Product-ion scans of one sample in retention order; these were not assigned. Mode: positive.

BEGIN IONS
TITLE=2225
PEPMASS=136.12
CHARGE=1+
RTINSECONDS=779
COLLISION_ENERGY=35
89.02 100
90.03 46
END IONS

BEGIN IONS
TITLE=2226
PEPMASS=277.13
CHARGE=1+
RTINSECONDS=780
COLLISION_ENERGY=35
140.09 100
141.07 84
END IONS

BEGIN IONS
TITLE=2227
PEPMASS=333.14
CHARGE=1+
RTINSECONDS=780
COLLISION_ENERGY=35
167.13 7
168.17 7
169.11 8
170.10 6
282.22 7
289.21 3
290.16 14
291.16 11
299.18 10
300.00 40
316.92 23
317.92 100
END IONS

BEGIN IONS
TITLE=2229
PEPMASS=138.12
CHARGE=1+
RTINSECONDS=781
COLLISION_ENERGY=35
90.02 65
91.06 100
END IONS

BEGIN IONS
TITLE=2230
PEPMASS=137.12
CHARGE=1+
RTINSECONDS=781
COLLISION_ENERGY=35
90.03 100
91.13 16
END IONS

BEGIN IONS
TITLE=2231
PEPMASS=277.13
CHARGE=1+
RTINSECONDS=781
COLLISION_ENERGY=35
140.11 100
141.03 89
END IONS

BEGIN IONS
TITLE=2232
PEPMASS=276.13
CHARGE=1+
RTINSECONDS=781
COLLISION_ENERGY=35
139.06 49
140.05 100
141.09 38
258.21 4
END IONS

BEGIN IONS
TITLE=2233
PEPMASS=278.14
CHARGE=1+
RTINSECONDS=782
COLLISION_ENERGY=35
141.07 100
END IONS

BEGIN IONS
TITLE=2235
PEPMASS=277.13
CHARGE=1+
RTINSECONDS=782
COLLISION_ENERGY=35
139.23 23
140.12 83
141.04 100
259.14 5
260.12 4
END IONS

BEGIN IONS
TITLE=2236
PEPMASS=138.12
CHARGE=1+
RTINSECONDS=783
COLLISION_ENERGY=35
91.07 100
END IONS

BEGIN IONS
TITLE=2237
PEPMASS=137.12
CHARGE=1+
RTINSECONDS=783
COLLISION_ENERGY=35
90.01 100
91.08 16
END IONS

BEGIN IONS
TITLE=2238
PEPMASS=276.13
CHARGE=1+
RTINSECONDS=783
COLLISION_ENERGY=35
139.07 51
140.07 100
141.02 36
258.19 3
259.09 6
END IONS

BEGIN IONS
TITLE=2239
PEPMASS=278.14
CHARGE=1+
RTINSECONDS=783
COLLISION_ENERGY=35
141.07 100
260.19 5
END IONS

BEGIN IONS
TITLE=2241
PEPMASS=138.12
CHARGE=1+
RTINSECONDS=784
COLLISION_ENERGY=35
90.06 74
91.08 100
END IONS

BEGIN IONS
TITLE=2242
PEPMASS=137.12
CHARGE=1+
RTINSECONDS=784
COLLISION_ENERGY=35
90.01 100
91.06 14
END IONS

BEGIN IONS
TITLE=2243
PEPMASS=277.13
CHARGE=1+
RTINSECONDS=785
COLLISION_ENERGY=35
140.07 100
141.09 76
259.18 6
260.12 4
END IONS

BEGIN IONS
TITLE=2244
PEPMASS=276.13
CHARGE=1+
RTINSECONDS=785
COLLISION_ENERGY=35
139.05 53
140.10 100
141.08 35
156.14 4
258.41 15
259.10 14
END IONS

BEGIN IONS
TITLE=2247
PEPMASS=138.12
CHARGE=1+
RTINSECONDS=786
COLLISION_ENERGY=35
90.03 86
91.04 100
120.04 4
END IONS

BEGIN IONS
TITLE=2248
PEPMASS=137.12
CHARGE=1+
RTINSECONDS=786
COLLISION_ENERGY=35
90.02 100
91.03 13
END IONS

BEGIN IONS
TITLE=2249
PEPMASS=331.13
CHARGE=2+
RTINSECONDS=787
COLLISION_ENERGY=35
133.04 10
134.20 48
135.06 60
246.02 8
255.11 12
263.96 100
264.84 51
285.15 14
286.15 5
290.00 9
296.17 5
298.73 11
299.40 25
313.20 21
314.11 20
322.11 61
322.94 40
392.20 14
393.24 48
394.23 73
395.21 28
435.28 6
436.15 8
526.42 31
527.26 52
528.23 34
568.27 7
569.30 13
END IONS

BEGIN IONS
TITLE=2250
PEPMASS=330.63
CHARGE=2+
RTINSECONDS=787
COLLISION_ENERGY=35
133.09 18
134.08 51
135.04 61
245.69 14
263.51 100
264.36 65
284.19 14
285.14 13
289.01 9
295.20 8
298.07 13
298.86 29
312.46 26
313.16 13
321.61 57
322.46 59
391.50 13
392.27 47
393.19 88
394.19 57
395.22 17
435.24 10
525.12 24
526.21 63
527.25 44
528.27 20
568.33 11
569.33 9
END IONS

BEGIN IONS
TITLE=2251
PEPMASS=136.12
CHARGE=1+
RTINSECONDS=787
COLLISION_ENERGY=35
89.02 100
90.07 43
117.98 4
119.05 8
END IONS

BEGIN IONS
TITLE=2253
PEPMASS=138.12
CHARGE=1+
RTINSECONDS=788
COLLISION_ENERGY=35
90.02 85
91.04 100
119.99 4
END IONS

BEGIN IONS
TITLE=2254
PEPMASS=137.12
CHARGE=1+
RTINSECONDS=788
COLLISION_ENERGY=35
90.03 100
91.07 12
END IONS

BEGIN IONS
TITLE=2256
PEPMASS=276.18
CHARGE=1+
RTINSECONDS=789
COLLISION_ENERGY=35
139.04 27
140.09 50
141.05 17
155.04 4
156.12 9
157.19 6
230.09 6
231.27 10
234.11 5
241.33 3
258.32 36
259.12 100
261.24 8
276.21 11
END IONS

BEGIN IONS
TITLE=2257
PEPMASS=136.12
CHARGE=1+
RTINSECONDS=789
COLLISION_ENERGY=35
89.00 100
90.05 44
117.96 4
119.07 10
END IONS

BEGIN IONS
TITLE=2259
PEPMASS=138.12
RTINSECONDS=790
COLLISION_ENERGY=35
90.04 100
91.08 97
95.13 3
120.10 5
121.09 3
END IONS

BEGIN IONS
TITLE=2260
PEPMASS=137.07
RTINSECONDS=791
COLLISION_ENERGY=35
90.05 100
91.11 11
120.01 4
END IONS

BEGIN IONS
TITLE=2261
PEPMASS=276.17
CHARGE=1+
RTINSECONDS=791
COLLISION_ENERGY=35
139.09 14
140.13 29
141.17 9
155.10 5
156.13 7
157.20 5
230.25 5
231.14 4
231.86 7
233.15 4
235.14 3
241.11 4
247.13 3
248.14 4
258.34 31
259.03 100
261.29 5
276.30 9
END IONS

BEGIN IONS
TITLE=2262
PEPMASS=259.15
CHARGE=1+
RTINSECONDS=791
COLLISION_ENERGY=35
129.14 6
133.06 8
146.07 6
146.97 12
148.07 6
149.26 8
151.03 20
165.10 12
165.94 10
167.07 11
168.07 27
169.11 59
185.09 6
187.03 7
197.05 8
204.98 21
213.17 22
215.06 7
217.21 12
218.08 19
223.13 62
231.27 12
241.07 100
242.18 17
245.26 7
249.49 6
250.33 12
259.08 8
END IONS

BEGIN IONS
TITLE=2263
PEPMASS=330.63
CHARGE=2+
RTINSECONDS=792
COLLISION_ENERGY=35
133.10 19
134.07 55
135.07 67
245.64 8
254.48 13
255.35 9
263.53 97
264.30 91
265.21 8
284.34 9
289.46 8
298.52 35
299.22 12
321.88 100
322.86 19
391.41 8
392.22 50
393.25 84
394.17 66
395.26 23
434.21 8
436.25 10
525.45 31
526.31 53
527.27 58
528.20 24
568.34 10
569.28 8
END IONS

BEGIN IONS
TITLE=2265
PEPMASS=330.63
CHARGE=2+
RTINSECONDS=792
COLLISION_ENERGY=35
133.09 11
134.09 42
135.02 65
255.34 9
262.58 12
263.53 51
264.39 100
265.23 9
285.10 9
289.98 9
297.38 9
298.57 17
299.46 15
313.12 10
320.93 17
322.02 42
322.89 24
391.34 16
392.32 26
393.25 55
394.24 50
395.19 27
435.31 8
524.38 11
525.29 16
526.33 32
527.29 35
528.33 24
END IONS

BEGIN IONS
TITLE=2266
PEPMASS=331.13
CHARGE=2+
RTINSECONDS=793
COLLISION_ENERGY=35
133.10 10
134.06 40
135.06 60
197.20 4
246.31 4
255.15 12
264.05 100
264.78 35
285.10 5
289.95 10
298.94 30
313.27 5
322.13 54
322.82 29
392.35 15
393.27 51
394.18 62
395.22 23
434.54 4
435.27 6
436.23 6
526.27 28
527.27 48
528.22 29
529.31 6
568.38 7
569.33 9
570.35 4
END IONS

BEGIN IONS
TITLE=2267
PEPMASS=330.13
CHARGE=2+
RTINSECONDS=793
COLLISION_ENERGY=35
133.01 19
134.02 51
135.04 56
254.46 10
263.03 72
263.87 75
284.27 7
288.99 7
297.96 37
298.84 9
311.68 6
312.40 7
321.37 100
322.35 14
390.20 6
391.38 41
392.28 49
393.23 63
394.21 32
395.22 8
434.20 7
435.13 6
524.23 16
525.21 41
526.30 54
527.31 22
567.40 8
568.41 7
END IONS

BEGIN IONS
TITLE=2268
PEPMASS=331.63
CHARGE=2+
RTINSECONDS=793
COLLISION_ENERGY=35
132.93 3
134.07 25
135.14 52
246.84 5
255.02 3
255.80 7
264.46 100
265.27 16
285.08 3
299.43 24
313.20 5
314.15 4
322.57 49
323.27 15
393.45 28
394.26 49
395.22 36
396.14 4
435.43 4
436.25 5
527.29 31
528.30 43
529.30 13
569.26 6
570.26 7
END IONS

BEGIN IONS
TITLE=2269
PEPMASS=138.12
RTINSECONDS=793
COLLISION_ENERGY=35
91.02 100
120.01 3
END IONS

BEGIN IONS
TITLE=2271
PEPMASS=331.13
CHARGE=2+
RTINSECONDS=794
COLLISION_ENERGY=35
133.05 18
134.13 56
135.07 100
254.63 9
263.06 40
263.98 97
264.90 73
289.95 11
297.97 15
298.93 28
299.90 16
312.00 8
321.19 33
322.03 40
322.92 47
391.25 12
392.29 31
393.26 58
394.22 76
395.23 53
436.26 9
524.42 9
525.35 29
526.26 31
527.27 48
528.22 37
529.24 22
570.26 11
END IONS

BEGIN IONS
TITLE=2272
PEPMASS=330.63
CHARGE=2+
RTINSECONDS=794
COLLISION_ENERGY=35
133.13 18
134.05 52
135.12 66
245.52 9
254.50 9
255.22 9
263.57 100
264.32 74
284.44 8
289.44 8
298.45 40
299.26 8
321.63 70
322.33 48
391.38 16
392.21 48
393.23 75
394.22 58
395.24 22
434.28 7
435.22 11
525.28 27
526.28 61
527.29 44
528.26 21
567.36 8
568.35 13
569.32 11
END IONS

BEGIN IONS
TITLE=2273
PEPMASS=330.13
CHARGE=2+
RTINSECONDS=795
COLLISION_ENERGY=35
133.06 29
134.11 70
135.01 69
244.97 9
254.37 14
263.08 100
263.81 95
264.70 8
289.13 14
298.01 46
298.84 13
312.17 11
321.11 66
321.88 78
390.22 9
391.23 42
392.24 82
393.19 79
394.29 49
395.27 7
434.23 7
435.24 10
524.36 23
525.27 58
526.22 60
527.30 25
528.34 9
567.33 14
END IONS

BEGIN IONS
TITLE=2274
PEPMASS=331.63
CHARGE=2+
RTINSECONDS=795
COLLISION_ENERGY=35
134.09 30
135.04 62
197.21 3
246.52 6
255.52 6
264.50 100
265.27 20
285.14 5
286.05 3
290.12 6
299.13 12
299.80 15
313.20 7
322.82 72
323.81 4
392.48 3
393.25 21
394.24 65
395.25 39
396.29 4
435.25 4
436.33 7
437.36 5
527.29 26
528.29 42
529.26 15
569.22 7
570.24 8
END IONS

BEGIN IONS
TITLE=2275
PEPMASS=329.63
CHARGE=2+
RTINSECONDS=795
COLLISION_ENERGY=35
132.07 6
133.09 20
134.07 46
135.11 33
253.96 7
262.86 100
263.82 35
283.24 6
284.18 6
288.64 13
297.54 26
298.28 8
311.15 11
312.18 7
320.60 41
321.23 33
321.90 10
390.20 16
391.22 38
392.26 47
393.24 36
394.21 17
523.23 10
524.28 29
525.27 41
526.21 21
527.22 7
566.39 10
END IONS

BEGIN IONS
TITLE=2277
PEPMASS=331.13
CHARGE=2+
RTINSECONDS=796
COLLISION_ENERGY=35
133.09 19
134.10 54
135.04 89
255.40 9
263.06 40
263.99 100
264.90 68
285.36 10
290.08 9
297.80 13
298.97 33
299.91 14
312.35 14
313.38 14
321.11 27
322.06 73
322.81 27
323.44 30
391.26 17
392.30 40
393.24 64
394.20 87
395.21 53
525.40 25
526.26 34
527.23 46
528.29 39
529.26 19
END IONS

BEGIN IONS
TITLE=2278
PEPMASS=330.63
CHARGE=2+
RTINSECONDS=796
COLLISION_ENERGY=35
133.14 19
134.07 58
135.08 69
254.44 11
255.22 8
263.50 100
264.35 84
289.79 10
298.22 14
298.83 35
312.22 10
313.15 10
321.65 67
322.26 50
322.88 15
391.23 12
392.25 58
393.17 76
394.20 65
395.26 26
434.35 7
435.19 9
525.27 22
526.27 62
527.26 47
528.32 19
567.37 9
568.30 14
END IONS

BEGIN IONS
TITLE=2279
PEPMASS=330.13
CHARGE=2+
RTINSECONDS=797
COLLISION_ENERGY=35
133.09 21
134.09 56
135.15 53
254.02 11
254.96 9
263.02 74
263.89 100
264.77 10
284.37 12
289.43 8
298.03 34
298.77 13
312.14 10
312.95 8
321.43 100
322.27 25
390.22 9
391.20 33
392.26 61
393.22 65
394.27 40
395.26 12
524.39 24
525.29 39
526.25 51
527.30 28
528.34 9
568.32 9
END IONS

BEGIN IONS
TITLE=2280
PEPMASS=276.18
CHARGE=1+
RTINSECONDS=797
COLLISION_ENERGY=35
140.17 4
155.09 13
156.17 27
157.08 13
158.09 5
223.05 6
231.32 9
240.79 5
258.89 100
261.19 5
276.25 5
END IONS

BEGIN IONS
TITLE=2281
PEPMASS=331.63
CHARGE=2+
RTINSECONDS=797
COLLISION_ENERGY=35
134.04 26
135.09 64
198.16 6
199.20 4
246.40 8
247.39 4
254.98 6
255.87 6
264.45 100
265.28 16
285.24 7
286.04 8
290.43 5
299.38 29
313.28 19
314.37 7
322.63 50
323.33 26
393.26 25
394.26 66
395.21 45
396.23 6
435.53 6
436.21 4
527.24 32
528.28 47
529.29 15
569.38 9
END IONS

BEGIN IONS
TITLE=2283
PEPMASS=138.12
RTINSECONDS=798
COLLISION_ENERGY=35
81.00 4
89.99 99
91.14 100
95.02 4
119.97 6
END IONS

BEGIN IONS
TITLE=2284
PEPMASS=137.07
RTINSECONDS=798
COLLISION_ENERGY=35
90.04 100
91.07 11
120.07 3
END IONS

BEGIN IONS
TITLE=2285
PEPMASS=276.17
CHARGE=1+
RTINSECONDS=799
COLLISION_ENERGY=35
139.06 4
140.17 8
141.16 4
155.07 42
156.10 85
157.11 61
158.16 15
222.50 3
223.23 6
230.07 3
231.06 5
232.08 4
233.07 3
234.14 5
235.12 4
241.01 12
247.17 6
248.22 3
253.32 4
258.35 43
259.01 100
260.17 4
261.30 8
276.33 8
END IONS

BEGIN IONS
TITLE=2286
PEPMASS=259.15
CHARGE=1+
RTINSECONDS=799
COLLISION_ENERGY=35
129.01 17
130.06 6
140.19 5
146.06 7
147.01 10
151.06 5
153.95 6
155.07 6
167.16 6
168.16 7
169.10 11
187.09 6
196.31 11
212.04 11
213.12 24
214.13 6
215.14 8
216.15 8
217.14 12
218.08 21
223.06 45
226.88 6
231.30 10
235.96 6
241.13 100
242.19 22
245.19 11
250.13 26
END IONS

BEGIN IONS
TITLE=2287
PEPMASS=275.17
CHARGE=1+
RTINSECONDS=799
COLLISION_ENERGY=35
139.17 5
140.07 4
154.04 18
155.03 55
156.10 52
157.16 29
158.25 8
197.19 6
204.02 3
215.18 4
221.93 12
229.05 9
230.17 5
231.12 4
233.02 7
234.11 5
239.56 6
240.23 7
243.21 11
246.27 7
247.25 9
257.36 75
258.14 100
260.24 6
261.24 11
265.71 7
266.55 6
275.11 4
END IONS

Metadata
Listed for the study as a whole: Medicago truncatula, blank sample
Instrument: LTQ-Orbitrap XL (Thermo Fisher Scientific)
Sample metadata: organism: Medicago truncatula; tissue: shoot; cultivar: Jemalong A17
Study: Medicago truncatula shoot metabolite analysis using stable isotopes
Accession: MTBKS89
